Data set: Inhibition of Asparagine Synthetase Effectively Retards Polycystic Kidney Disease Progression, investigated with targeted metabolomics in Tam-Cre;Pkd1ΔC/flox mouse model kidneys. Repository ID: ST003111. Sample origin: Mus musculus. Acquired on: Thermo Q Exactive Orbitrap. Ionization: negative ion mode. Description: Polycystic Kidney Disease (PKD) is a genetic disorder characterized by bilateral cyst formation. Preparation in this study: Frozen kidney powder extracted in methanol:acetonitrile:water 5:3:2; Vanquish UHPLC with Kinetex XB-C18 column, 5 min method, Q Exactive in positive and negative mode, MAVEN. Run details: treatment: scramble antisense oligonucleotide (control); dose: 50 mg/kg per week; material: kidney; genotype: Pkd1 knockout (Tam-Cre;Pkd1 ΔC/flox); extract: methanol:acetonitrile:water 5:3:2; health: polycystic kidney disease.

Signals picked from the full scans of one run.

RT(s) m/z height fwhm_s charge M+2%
108 271.155 5.1e5 2 1 -
108 215.129 5.0e5 1 - -
108 347.208 5.0e5 1 - -
108 365.034 4.7e5 1 - -
108 168.989 4.7e5 1 - -
108 371.157 4.1e5 1 - -
108 215.083 3.7e5 1 - -
108 329.161 3.6e5 1 - -
108 373.151 3.0e5 1 - -
108 405.140 2.8e5 1 - -
108 305.161 2.7e5 2 - -
108 235.065 2.3e5 1 - -
108 134.047 2.3e5 1 - -
108 535.219 2.2e5 1 - -
108 193.080 1.8e5 1 - -
108 270.171 1.7e5 3 - -
108 159.103 1.7e5 1 - -
108 200.129 1.6e5 2 - -
108 461.239 1.6e5 2 - -
108 365.182 1.5e5 2 - -
108 341.208 1.4e5 1 - -
108 332.154 1.4e5 1 - -
108 267.087 1.3e5 1 - -
108 447.224 1.1e5 2 - -
108 443.229 9.7e4 2 - -
108 169.087 9.6e4 3 - -
108 359.207 9.6e4 3 - -
108 235.101 9.4e4 5 - -
108 385.223 8.7e4 3 - -
108 375.131 8.5e4 1 - -
108 231.087 8.4e4 3 - -
108 367.213 7.8e4 3 - -
108 387.239 7.6e4 3 - -
108 265.075 7.5e5 1 - -
108 537.234 7.3e5 1 - -
108 286.166 6.6e5 1 - -
108 296.082 5.7e5 1 - -
108 351.018 4.8e5 1 - -
108 303.127 4.8e5 1 - -
108 385.172 4.6e5 1 - -
108 290.143 3.7e5 1 1 -
108 291.000 2.9e5 1 - -
108 316.122 2.8e5 1 - -
108 391.125 2.7e5 1 - -
108 274.112 2.4e5 1 - -
108 399.188 1.7e5 1 - -
108 507.224 1.4e5 1 - -
108 427.234 1.4e5 2 - -
108 93.021 1.3e5 33 - -
108 413.182 1.3e5 1 - -
108 364.997 1.3e5 1 - -
108 213.113 1.3e5 3 - -
108 121.066 1.3e5 2 - -
108 225.113 1.2e5 2 - -
108 207.106 1.2e5 1 - -
108 347.186 1.2e5 3 - -
108 283.155 1.1e5 3 - -
108 441.249 1.1e5 2 - -
108 183.103 1.0e5 4 - -
108 331.176 9.8e4 5 - -
108 357.192 8.7e4 2 - -
108 425.218 7.7e4 3 - -
108 413.218 7.6e4 4 - -
108 275.150 6.9e4 4 - -
108 343.213 6.6e4 4 - -
108 361.202 8.0e5 1 1 -
108 299.198 5.4e5 1 - -
108 359.186 5.3e5 1 - -
108 214.145 4.7e5 1 - -
108 393.065 4.5e5 2 1 -
108 445.244 4.2e5 1 1 -
108 417.213 3.5e5 3 1 -
108 285.134 3.3e5 2 - -
108 317.161 3.0e5 1 - -
108 431.135 2.9e5 1 - -
108 269.045 2.1e5 1 - -
108 360.149 2.0e5 1 - -
108 299.150 1.9e5 2 - -
108 101.024 1.8e5 24 - -
108 429.177 1.7e5 1 - -
108 389.182 1.5e5 3 - -
108 417.177 1.4e5 2 - -
108 539.250 1.3e5 2 - -
108 419.229 1.3e5 2 - -
108 285.171 1.2e5 4 - -
108 291.091 1.2e5 1 - -
108 406.191 1.1e5 2 - -
108 365.233 9.9e4 2 - -
108 165.056 9.8e4 1 - -
108 388.180 9.1e4 2 - -
108 394.190 9.0e4 1 - -
108 313.166 8.9e4 4 - -
108 211.098 8.4e4 4 - -
108 399.202 8.1e4 3 - -
108 135.045 7.3e4 3 - -
108 329.197 7.1e4 3 - -
108 481.210 6.6e4 1 - -
108 245.013 4.5e5 1 - -
108 229.018 3.0e5 1 - -
108 236.096 2.9e5 1 - -
108 227.129 2.4e5 3 - -
108 234.064 2.4e5 1 - -
108 364.180 2.2e5 2 - -
108 375.202 1.6e5 2 - -
108 426.163 1.5e5 2 - -
108 244.155 1.3e5 1 - -
108 343.176 1.2e5 2 - -
108 367.049 1.1e5 1 - -
108 447.260 1.1e5 1 - -
108 403.161 1.1e5 2 - -
108 239.129 9.5e4 2 - -
108 128.035 7.7e4 38 - -
108 511.255 7.7e4 2 - -
108 276.127 7.6e4 2 - -
109 363.218 5.0e5 2 1 -
109 362.164 2.3e5 2 - -
109 483.152 2.0e5 1 - -
109 257.139 1.4e5 3 - -
109 582.272 1.3e5 1 - -
109 242.070 1.1e5 1 - -
109 354.102 1.1e5 1 - -
109 226.145 7.5e4 2 - -
109 193.090 7.1e4 2 - -
109 82.041 7.0e4 12 - -
109 91.004 6.8e4 20 - -
109 249.078 7.9e5 1 2 -
109 329.191 5.3e5 1 1 -
109 346.169 2.5e5 2 - -
109 299.186 1.7e5 4 - -
109 269.139 1.4e5 4 - -
109 486.642 1.3e5 1 2 -
109 281.141 1.2e5 2 - -
109 193.087 1.2e5 1 - -
109 301.202 1.1e5 3 - -
109 297.171 9.8e4 4 - -
109 283.166 9.5e4 1 - -
109 607.349 7.1e4 2 - -
109 275.005 7.0e4 1 - -
109 141.017 7.3e5 7 - -
109 301.166 4.3e5 1 - -
109 218.122 3.3e5 1 - -
109 173.118 3.0e5 3 - -
109 188.072 2.7e5 1 - -
109 149.061 2.3e5 3 - -
109 519.149 1.4e5 1 - -
109 496.274 1.4e5 2 - -
109 380.974 1.0e5 1 - -
110 160.936 4.6e5 2 - -
110 115.076 2.6e5 5 - -
110 487.650 2.3e5 1 2 -
110 490.820 1.9e5 1 - -
110 488.822 1.8e5 1 - -
110 502.838 1.4e5 1 - -
110 185.082 1.4e5 6 - -
110 504.836 1.3e5 1 - -
110 379.141 1.1e5 1 - -
110 235.137 1.1e5 1 - -
110 511.183 1.1e5 1 - -
110 209.085 9.5e4 2 - -
110 285.126 8.7e4 1 - -
110 393.177 7.9e4 2 - -
110 287.114 7.0e4 5 - -
110 379.161 6.7e4 3 - -
110 569.333 7.0e5 1 1 -
110 185.118 3.7e5 5 1 -
110 500.657 3.3e5 1 2 -
110 359.190 2.9e5 1 - -
110 298.156 2.1e5 2 - -
110 241.145 2.0e5 4 - -
110 279.127 1.4e5 3 - -
110 157.069 1.2e5 4 - -
110 301.121 8.5e4 1 - -
110 512.657 6.9e4 2 - -
110 431.229 5.4e5 2 1 -
110 187.134 4.7e5 2 1 -
110 365.034 3.8e5 1 - -
110 351.054 2.9e5 1 - -
110 331.140 2.0e5 4 - -
110 363.060 1.7e5 4 - -
110 93.001 1.3e5 4 - -
110 262.096 1.3e5 1 - -
110 269.085 1.2e5 1 - -
110 271.119 9.2e4 6 - -
110 289.129 9.0e4 6 - -
110 161.064 6.6e4 2 - -
110 525.665 8.1e5 1 2 -
110 229.145 6.0e5 2 1 -
110 127.001 5.5e5 15 - -
110 513.665 5.0e5 1 2 -
110 537.665 3.3e5 1 2 -
110 300.043 2.6e5 4 - -
110 380.051 1.5e5 3 - -
110 317.124 1.3e5 3 - -
110 434.991 1.1e5 4 - -
110 367.032 8.5e4 4 - -
110 73.030 8.2e4 13 - -
111 175.080 2.8e5 4 - -
111 257.103 1.3e5 4 - -
111 239.069 1.2e5 2 - -
111 372.185 9.0e4 1 - -
